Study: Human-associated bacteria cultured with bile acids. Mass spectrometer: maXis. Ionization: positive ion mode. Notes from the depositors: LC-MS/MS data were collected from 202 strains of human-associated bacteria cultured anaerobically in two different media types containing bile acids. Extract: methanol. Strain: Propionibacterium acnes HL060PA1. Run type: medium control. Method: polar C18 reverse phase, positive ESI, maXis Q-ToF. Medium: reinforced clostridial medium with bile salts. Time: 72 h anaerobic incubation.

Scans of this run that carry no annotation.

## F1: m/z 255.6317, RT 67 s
Intense (40-100%): 195.1125 110.0717
Moderate (10-40%): 116.0705 167.1151 98.0619 196.1114 251.1536 84.0462
Faint (0-10%): 125.0710 178.1328 230.1391 168.1032 239.1242 166.0597 197.1294 90.0561 120.0781 84.0822 174.1385 119.0760 212.0415 104.0837

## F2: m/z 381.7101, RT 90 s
Intense (40-100%): 136.0755
Moderate (10-40%): 129.1018 215.1403 239.1478 181.0982 223.1071 130.1055 91.0539 216.1397 84.0466
Faint (0-10%): 198.0883 156.0783 240.1324 301.1246 239.1105 340.1759 84.0798 137.0775 292.1329 302.9680 175.1172 367.2107

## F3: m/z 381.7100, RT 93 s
Intense (40-100%): 136.0749
Moderate (10-40%): 129.1011 147.0444 215.1422 181.0965 239.1460 240.1352 119.0493
Faint (0-10%): 291.1728 84.0804 343.2328 130.1062 367.2198 146.0948 351.1591 295.1536 155.0844 137.0788 222.1282 300.1798 143.8549 169.1321

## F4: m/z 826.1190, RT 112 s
Intense (40-100%): 622.0285
Moderate (10-40%): 188.0703 623.0347
Faint (0-10%): 205.0937 189.0776 146.0608 477.9572 624.0475 159.0932 217.1341 206.1331 570.2080 216.0977 190.0751 637.2694 747.0118 541.6163 147.0807 566.1496 623.3677 262.1140 449.3796

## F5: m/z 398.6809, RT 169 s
Intense (40-100%): 349.1477 326.1455 398.6758 285.1257
Moderate (10-40%): 389.6788 120.0813 340.1401 327.1462 317.1446 349.6510 115.9596 352.2050 181.0651 397.1559 353.2003 285.3389 352.1574 289.1517 369.1949 139.0381 321.1789 350.1507

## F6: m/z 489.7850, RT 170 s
Intense (40-100%): 229.1553 340.1627 326.2050
Moderate (10-40%): 173.1289 86.0969 453.2448 226.1195 454.2457 437.2052 425.2602 341.1674
Faint (0-10%): 436.2216 263.1429 323.1317 115.0849 327.2234 227.1205 126.0542 243.1059 155.0781 198.1259 104.0536

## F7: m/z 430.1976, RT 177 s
Intense (40-100%): 380.6629 430.1936 381.1622
Moderate (10-40%): 310.1577 310.6608 309.1337 330.1387 407.1989 302.1069 84.0469
Faint (0-10%): 270.1305 296.1613 423.1889 385.1831 188.0692 120.0799 382.6540 372.1607 350.6674 358.1579 199.1777 249.1412

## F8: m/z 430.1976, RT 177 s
Intense (40-100%): 380.6639 430.1975
Moderate (10-40%): 381.1659 316.1447
Faint (0-10%): 86.0975 310.1647 421.1909 407.6954 373.3862 407.1943 381.6739 231.0755 342.6763 243.1345 349.1339 424.1868 173.1014 195.0759 327.1311 423.1948 91.0545 260.1258

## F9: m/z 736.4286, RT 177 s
Intense (40-100%): 213.1240
Moderate (10-40%): 86.0971 214.1241 136.0750 228.1334
Faint (0-10%): 244.1270 516.8072 725.7825 110.0697 409.2148 129.1043 463.2645 195.0796 230.1164 256.1650 672.3620 314.1755 638.3446 201.1252 583.2601 617.0802 623.3385

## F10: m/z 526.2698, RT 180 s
Intense (40-100%): 229.1537 425.2090
Moderate (10-40%): 171.1488 245.1245 155.0835 217.1301 371.1687 384.2325 376.6826 343.1613 399.2019 302.1440 129.1013 127.0853 389.1679 136.0768 426.2162 341.1480 379.1790 338.6795 116.0684 425.7091

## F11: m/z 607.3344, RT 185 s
Intense (40-100%): 230.1127
Moderate (10-40%): 365.2173 337.2222 231.1163 213.1614 185.1685 399.1994
Faint (0-10%): 133.0615 136.0781 245.1282 376.2216 213.0851 594.3251 183.1521 252.1238 119.0490 184.1508 354.1906 338.2349 512.2741 408.1953 473.2779

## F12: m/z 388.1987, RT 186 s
Intense (40-100%): 171.1487 368.6731
Moderate (10-40%): 384.6609 166.0858 360.1585 361.6642 345.6721 362.1632 328.0796 149.1087 376.1506 347.1777 297.1384 318.1589 382.6684 320.1419 120.0793 356.1974 369.1710 265.0553 313.0646 385.1693

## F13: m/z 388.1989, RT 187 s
Intense (40-100%): 171.1491
Moderate (10-40%): 368.6664 369.1690 297.1432 346.6795 197.1247 320.1438 362.1640 369.6771 347.1754 120.0809 311.1334 86.0975 385.6746 359.6648 361.6662 376.1517 121.0832 337.1609 323.1625 248.1581 360.1697

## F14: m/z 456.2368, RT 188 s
Intense (40-100%): 136.0759
Moderate (10-40%): 235.1447 393.1917 439.1977
Faint (0-10%): 263.1393 229.1570 137.0790 321.1887 167.1219 245.1274 217.1330 345.0240 406.2086 415.1672 268.1538 225.0697 404.6702 138.1143 372.9053 405.2164 236.1425 127.0882

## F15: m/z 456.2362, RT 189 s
Intense (40-100%): 136.0750
Moderate (10-40%): 235.1444 137.0803 119.0476 405.1787 229.1574 325.1663 86.0969 383.2296
Faint (0-10%): 407.2055 439.2002 344.9690 418.1894 318.8815 180.0912 369.6720 185.1094 261.9584 314.0814 409.1408 227.1056 129.0681

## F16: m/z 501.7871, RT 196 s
Intense (40-100%): 229.1545 136.0773 185.1656
Moderate (10-40%): 383.2309 286.1737 245.1284 86.0975 110.0695 384.2297 230.1565 318.1433 213.1583 190.1239 263.1483 375.1284 246.1353 481.2834 486.2992 392.0564
Faint (0-10%): 217.1373 370.1308 426.3925

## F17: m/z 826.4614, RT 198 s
Intense (40-100%): 344.1823 725.4160 707.4066
Moderate (10-40%): 227.0998 726.4211 583.3269 331.1624 626.3578 230.1119 396.2674 86.0965 345.1829 708.4009 496.3120 472.2356 430.2309 298.1725
Faint (0-10%): 395.2605 709.4160 397.2429 367.2688 120.0785

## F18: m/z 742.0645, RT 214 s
Intense (40-100%): 200.1376 666.0192
Moderate (10-40%): 666.3506 666.6934 228.1317 211.1441 668.0302 667.0358 183.1113 479.1645 666.9677 141.0983 229.1367 287.1320 426.2149 227.0921 421.8351 634.0220 734.4177 693.9297 680.5269
Faint (0-10%): 635.4772

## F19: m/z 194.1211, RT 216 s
Intense (40-100%): 135.0432 107.0505
Moderate (10-40%): 136.0470 98.0602
Faint (0-10%): 120.0824 103.0161 121.0496 146.9972 82.9337 152.0692 166.8602 140.9501 151.0759 172.9531

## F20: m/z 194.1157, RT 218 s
Intense (40-100%): 135.0435 107.0482
Moderate (10-40%): 108.0530 136.0479
Faint (0-10%): 194.1180 95.0574 107.0140 175.0060 81.0689 109.9566 188.9127 172.9890 116.9935

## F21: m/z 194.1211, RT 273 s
Intense (40-100%): 135.0444 107.0484
Moderate (10-40%): 194.1194 136.0469 105.0728
Faint (0-10%): 124.1108 134.0734 111.0912 139.1104 89.0320 141.9566 88.9504 154.0690 152.9519 98.0603

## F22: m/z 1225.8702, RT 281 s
Intense (40-100%): 373.2737 355.2635
Moderate (10-40%): 817.5839 374.2768 818.5850
Faint (0-10%): 799.5700 391.2854 356.2657 800.5758 819.5868 375.2791 781.5627 392.2867 337.2508 357.2714 801.5759 782.5666

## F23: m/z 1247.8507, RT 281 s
Intense (40-100%): 431.2771 839.5625
Moderate (10-40%): 840.5680 432.2800
Faint (0-10%): 841.5676 449.2875 433.2828 373.2748 426.3208 632.4092 855.5298 450.2899 817.5825 842.5602 818.5856 355.2601 427.3257 374.2769 632.9155 856.5439

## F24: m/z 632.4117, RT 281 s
Intense (40-100%): 355.2638
Moderate (10-40%): 465.2532 356.2664 373.2717 431.2773 447.2437
Faint (0-10%): 483.2654 448.2460 374.2772 245.1527 466.2560 337.2545 357.2682 429.2333 419.2621 428.2712 432.2811 319.2485 261.1844 227.1399 449.2471 338.2566

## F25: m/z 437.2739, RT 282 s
Intense (40-100%): 355.2621 409.1816
Moderate (10-40%): 434.2823 427.1965 356.2638 428.1957 245.1494 408.1844 338.2557 355.1426 429.1681
Faint (0-10%): 419.2389 391.1265 135.1192 160.1200 173.1336 307.1042 161.1373 261.1844 145.0705 143.0900 150.1360

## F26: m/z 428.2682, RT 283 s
Intense (40-100%): 355.2631
Moderate (10-40%): 356.2673
Faint (0-10%): 245.1556 373.2751 411.2216 161.1341 159.1151 357.2721 393.2079 213.1641 337.2514 319.2393 173.1324 147.1191 199.1491 227.1824 255.2114 247.1689 261.1857 259.1684 135.1186 239.1771

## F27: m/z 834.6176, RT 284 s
Intense (40-100%): 431.2766
Moderate (10-40%): 355.2616 432.2811
Faint (0-10%): 373.2740 449.2851 356.2655 374.2770 426.3239

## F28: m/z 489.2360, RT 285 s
Intense (40-100%): 465.2549 447.2418 453.2581 431.2735
Moderate (10-40%): 454.2581 80.9488 411.2220 466.2515 471.2717 429.2351 483.2654 355.2614 448.2385 356.2694
Faint (0-10%): 456.2418 437.2274 213.1652 281.0724 433.2550 434.2471 134.1101 237.1581

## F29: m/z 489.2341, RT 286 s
Intense (40-100%): 447.2414 465.2544
Moderate (10-40%): 80.9488 431.2778 429.2320 411.2278 453.2618 432.2804 412.2176 433.2370 466.2504 456.7482
Faint (0-10%): 483.2586 82.9443 319.2453 373.1994 465.3453 116.9201 171.1155 83.0620 457.0042 233.1271

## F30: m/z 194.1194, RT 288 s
Intense (40-100%): 135.0432 107.0505
Moderate (10-40%): 136.0482 130.0693
Faint (0-10%): 136.9184 79.0548

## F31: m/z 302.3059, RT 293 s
Intense (40-100%): 302.3026
Moderate (10-40%): 284.2923 106.0870 88.0744
Faint (0-10%): 84.9606 102.0911 286.0369 222.9489 291.0977 240.2702 300.2976 146.0757 103.0954 227.0780 258.2845 288.1016 132.0835 248.9908 192.9108 213.0807 203.0312 144.9250

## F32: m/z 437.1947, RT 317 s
Intense (40-100%): 437.1932
Moderate (10-40%): 90.9777
Faint (0-10%): 293.7498 164.9469 82.9419 128.9522 283.1476 303.1136 129.1029 232.9015 132.9254 206.9307 176.9867 262.9281 281.2422 298.1075 192.9398 398.2361 322.8831

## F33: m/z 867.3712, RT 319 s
Intense (40-100%): 453.1674
Moderate (10-40%): 454.1684 455.1704
Faint (0-10%): 437.1934 226.9540 456.1727 158.9650 90.9766 491.7529 452.8112 161.0203 727.0851 136.0785 829.6500 270.9775 320.9112 216.9163 326.9060 502.8642 529.2286 737.0701 829.0079

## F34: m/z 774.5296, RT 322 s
Intense (40-100%): 437.1943
Moderate (10-40%): 438.1934 439.2053
Faint (0-10%): 278.9074 118.0023 151.0016 349.4156 342.9017 447.0323 498.8354 742.4760 227.0833 385.9933 372.8927 360.3262 421.8859 157.0849 663.7379 658.8295 238.9372 472.9075 659.6837

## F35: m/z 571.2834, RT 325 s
Intense (40-100%): 437.1910
Moderate (10-40%): 438.1974 220.9598
Faint (0-10%): 192.9870 355.1519 432.7201 85.0271 473.0909 128.9548 303.1154 340.8936 226.8934 362.9814 240.9616 453.1591 569.1703 379.0830 435.8497 486.9027 374.7928 438.1588 204.9227

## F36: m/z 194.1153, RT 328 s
Intense (40-100%): 135.0445 107.0500
Moderate (10-40%): 105.0672 194.1174 117.9353
Faint (0-10%): 136.0518 98.0617 154.9416 79.0561 108.0505 103.0072

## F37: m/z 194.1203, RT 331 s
Intense (40-100%): 135.0441
Moderate (10-40%): 107.0491
Faint (0-10%): 136.0828 107.1022 121.0282 135.0830 194.1202 176.9790 98.0686 137.0897 75.0255 179.0239 122.9905 138.0371

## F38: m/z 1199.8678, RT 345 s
Intense (40-100%): 415.2819
Moderate (10-40%): 416.2860 807.5747 433.2922 808.5776
Faint (0-10%): 434.2966 417.2886 809.5846

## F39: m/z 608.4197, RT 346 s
Intense (40-100%): 357.2781
Moderate (10-40%): 449.2588 467.2679 358.2827 431.2456
Faint (0-10%): 359.2841 215.1842 450.2568 321.2607 394.2637 415.2823 453.2497 468.2708 195.1374 403.2663 83.0870 394.7641 235.1677 203.1783 275.1956 217.1995 147.1218

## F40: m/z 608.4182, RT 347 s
Intense (40-100%): 357.2796
Moderate (10-40%): 449.2563 358.2844 467.2691 431.2483 450.2647
Faint (0-10%): 412.2675 608.4193 243.2120 413.2403 359.2864 339.2637 247.1751 449.2070 322.2531 412.7699 193.1216 468.2731 599.4114 403.2712 135.1174 221.1515

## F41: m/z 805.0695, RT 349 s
Intense (40-100%): 415.2815
Moderate (10-40%): 416.2854 433.2922
Faint (0-10%): 434.2979 357.2786 608.4198 417.2890 608.9196

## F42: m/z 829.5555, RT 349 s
Intense (40-100%): 437.2640
Moderate (10-40%): 437.1933 438.2648 438.1943
Faint (0-10%): 415.2830 439.2715 357.2767 829.5649 441.2416 757.5170 455.2694 456.2755 358.2855 619.3947 415.4171 421.7303 416.2789 825.5591 701.4301 127.1115 756.5244 563.2051

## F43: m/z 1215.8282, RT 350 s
Intense (40-100%): 823.5391 824.5448
Moderate (10-40%): 829.5568 437.2661 825.5421
Faint (0-10%): 830.5589 438.2684 827.5333 431.2556 826.5564 627.8921 828.5380 455.2758 449.2578 432.2799

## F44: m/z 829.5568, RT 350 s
Intense (40-100%): 437.2635
Moderate (10-40%): 438.2661 437.1952
Faint (0-10%): 829.5557 415.2837 438.1954 439.2681 439.1923 757.5050 455.2817 357.2718 776.5167 441.2493 827.5328 416.2958 417.0582 337.2546 428.2386 584.3755 416.2462 619.8677 758.5241

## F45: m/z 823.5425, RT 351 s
Intense (40-100%): 823.5399
Moderate (10-40%): 431.2577 449.2623 437.2620
Faint (0-10%): 627.4021 627.8907 450.2607 432.2654 438.2719 628.3885 467.2628 749.2538 415.2828 628.8115 619.3810 582.2054 583.3709 774.1575 757.5020 685.2888 245.0672 437.2048

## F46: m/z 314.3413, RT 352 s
Intense (40-100%): 314.3428
Moderate (10-40%): 312.3315 225.0379 147.1134
Faint (0-10%): 201.0403 84.9623 182.1602 119.0831 157.0170 227.0802 228.9774 224.9170 300.0641 223.0618 284.0335

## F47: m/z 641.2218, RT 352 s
Intense (40-100%): 437.2635
Moderate (10-40%): 506.2540 574.2554 505.2357 245.1093 250.1764 414.7607 417.2843 579.2568 573.2343
Faint (0-10%): 582.8632 618.8685 415.2684 304.9199 438.2679 516.7671 579.2231 250.1092 618.1865 357.2863 505.2813 523.2123

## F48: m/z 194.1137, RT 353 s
Intense (40-100%): 135.0449 107.0502
Moderate (10-40%): 79.0560
Faint (0-10%): 108.0545 136.0421 170.0115 192.1066 98.0620 155.9940 165.0515 152.0797

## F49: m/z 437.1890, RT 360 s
Intense (40-100%): 168.9355 168.0283 184.8929 192.9711 132.9895 435.3124 194.0872 303.1139 210.0536 230.9149
Moderate (10-40%): 360.8100 435.2309 203.1854 327.1233 277.1321 421.0082 192.9384 275.1659 351.1206

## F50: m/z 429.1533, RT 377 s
Intense (40-100%): 90.9767 158.9638
Moderate (10-40%): 226.9514 124.0869 200.1010 119.0848 240.9421
Faint (0-10%): 290.9052 316.1887 365.1147 178.1233 184.8857 123.0470 427.3386

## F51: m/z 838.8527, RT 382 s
Intense (40-100%): 226.9515
Moderate (10-40%): 362.9224 430.9118 158.9622 568.8217 498.8241 200.9497 368.8947 506.9806 520.8588 175.0321 250.1846 588.7727
Faint (0-10%): 310.9265 420.8976 242.9379 539.2296 174.9491 128.9518 613.0336 568.2986 331.1775

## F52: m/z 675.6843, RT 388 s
Intense (40-100%): 200.9516
Moderate (10-40%): 336.9219 128.9552
Faint (0-10%): 335.1334 226.9519 264.9270 123.1185 93.0738 400.8949 127.0633 211.1000 629.3779 158.9615 242.9457 338.3412 394.8999 422.8540 135.1176 114.0924 181.1527 81.0717 415.2431

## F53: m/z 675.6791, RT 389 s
Intense (40-100%): 200.9513
Moderate (10-40%): 338.3384 128.9516
Faint (0-10%): 336.9216 644.3856 226.9567 140.9677 265.2547 240.2352 96.0912 335.1284 111.0825 320.3267 337.9279 338.2496 123.0404 368.9676 340.3368 416.9524 175.0756 353.8816 514.9023

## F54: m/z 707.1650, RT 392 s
Intense (40-100%): 226.9493 505.2448 200.9493 569.0162 143.0758 145.0999 670.8960 178.1244 174.9504 338.9417 364.8916 643.3471 285.2463 158.9634 386.7846 429.0137 572.0511 90.9743 351.2213 175.9519 265.0258 643.9900

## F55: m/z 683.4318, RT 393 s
Intense (40-100%): 683.4296
Moderate (10-40%): 162.0235 355.2743 348.2132 167.0528 548.3904
Faint (0-10%): 251.0593 160.9812 343.0926 622.3265 456.7592 128.9501 345.2212 679.9277 477.0150 651.8853 680.4157 216.9346 359.0215 518.4045 133.9844 171.0641

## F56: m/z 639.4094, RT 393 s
Intense (40-100%): 639.4048
Moderate (10-40%): 158.9640 227.9508 636.4409
Faint (0-10%): 402.8698 223.0938 233.1258 368.7984 268.9592 121.0636 295.8577 312.2863 438.1955 636.4030 301.1328 636.9077 90.9779 570.3078 309.1505 600.4066 310.9282 436.8730

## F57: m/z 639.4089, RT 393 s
Intense (40-100%): 639.4068
Moderate (10-40%): 200.9519 90.9786 226.9513
Faint (0-10%): 226.8739 570.3292 400.8591 83.0860 322.1811 368.9034 154.9836 207.0634 184.8905 339.1875 228.8817 637.4523 97.1027 188.9341 319.1404 232.0840 375.1932 128.9546

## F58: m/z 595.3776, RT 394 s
Intense (40-100%): 595.3809 184.8887
Moderate (10-40%): 252.8758 200.9499 312.3281 90.9774
Faint (0-10%): 216.9409 283.2610 213.0594 311.2961 253.8746 320.8597 409.1007 226.9507 179.1046 313.3316 559.3691 224.8835 243.1151 199.0933 158.9645 310.3151

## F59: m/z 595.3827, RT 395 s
Intense (40-100%): 595.3870
Moderate (10-40%): 252.8780 184.8846 200.9522 593.3771 312.3282 592.3859 172.8871 315.1784 185.8854 280.9220 341.3685 162.9494 322.8765 320.8710
Faint (0-10%): 529.3284 128.9514 490.3147 593.3039 592.3301 326.9102 311.2945

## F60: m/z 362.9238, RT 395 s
Intense (40-100%): 90.9774
Moderate (10-40%): 158.9648 156.9944 321.1410 361.2243
Faint (0-10%): 279.1658 305.2081 317.1398 120.0938 142.9537 226.9478 261.2147 191.1438 309.1293 215.0696 307.1477

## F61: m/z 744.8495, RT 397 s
Intense (40-100%): 200.9506 336.9255
Moderate (10-40%): 404.9175 158.9633 472.8970
Faint (0-10%): 256.2719 404.8448 292.8696 337.9266 264.9269 174.9479 470.1136 645.4362 514.7247 141.0707 177.0491 664.0385 434.2313 167.0779 385.1759 563.0260 437.1932

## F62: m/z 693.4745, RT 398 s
Intense (40-100%): 693.4694
Moderate (10-40%): 226.9522 360.3211 158.9620 437.2030 200.9540
Faint (0-10%): 352.7984 226.8807 336.9330 405.0533 90.9760 284.8083 315.1950 650.0609 95.0842 128.9487 359.2191 362.8448 439.1928 510.2156 679.4411 353.8510

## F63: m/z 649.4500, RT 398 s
Intense (40-100%): 649.4488
Faint (0-10%): 242.8448 218.9303 242.9408 320.8636 174.9520 377.2475 297.2863 346.8029 128.9501 177.9696 413.2021 326.9134 647.4276 200.9480 335.2236 485.8695 345.2036 83.0611 264.8654 462.8798 420.2692
